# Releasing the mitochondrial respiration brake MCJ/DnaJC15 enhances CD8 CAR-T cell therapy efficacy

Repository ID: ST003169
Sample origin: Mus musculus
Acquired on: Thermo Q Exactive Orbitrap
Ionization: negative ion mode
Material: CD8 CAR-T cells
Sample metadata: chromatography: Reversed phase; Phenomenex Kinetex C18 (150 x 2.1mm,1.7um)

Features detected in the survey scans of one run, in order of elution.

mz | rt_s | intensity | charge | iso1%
260.955 | 54 | 1.4e5 | - | -
278.018 | 54 | 1.4e5 | - | -
307.047 | 54 | 9.9e4 | - | -
280.013 | 54 | 5.1e4 | - | -
83.025 | 55 | 6.1e5 | - | -
75.009 | 55 | 3.6e5 | - | -
98.025 | 55 | 2.2e5 | - | -
109.041 | 55 | 1.1e5 | - | -
95.025 | 55 | 7.9e4 | - | -
78.919 | 55 | 3.0e5 | - | -
74.025 | 55 | 1.7e5 | - | -
278.943 | 55 | 1.1e5 | - | -
66.010 | 55 | 6.9e4 | - | -
168.836 | 55 | 6.8e4 | - | -
183.898 | 55 | 6.0e4 | - | -
306.938 | 55 | 1.8e5 | - | -
200.965 | 56 | 2.6e5 | - | -
202.961 | 56 | 8.1e4 | - | -
129.879 | 56 | 7.5e4 | - | -
175.866 | 56 | 5.8e4 | - | -
190.067 | 56 | 5.6e4 | - | -
317.977 | 56 | 5.2e4 | - | -
163.840 | 56 | 1.6e5 | - | -
165.837 | 56 | 1.4e5 | - | -
173.869 | 56 | 8.8e4 | - | -
217.003 | 56 | 3.4e5 | - | -
103.040 | 56 | 2.9e5 | - | -
106.993 | 56 | 2.0e5 | - | -
210.950 | 56 | 1.1e5 | - | -
206.973 | 56 | 9.5e4 | - | -
180.973 | 56 | 8.5e4 | - | -
134.988 | 56 | 8.1e4 | - | -
270.971 | 56 | 8.0e4 | - | -
72.009 | 56 | 7.2e4 | - | -
378.134 | 56 | 7.0e4 | - | -
182.967 | 56 | 6.9e4 | - | -
355.909 | 56 | 6.7e4 | - | -
196.983 | 56 | 6.0e4 | - | -
132.960 | 56 | 5.9e4 | - | -
154.960 | 56 | 5.0e4 | - | -
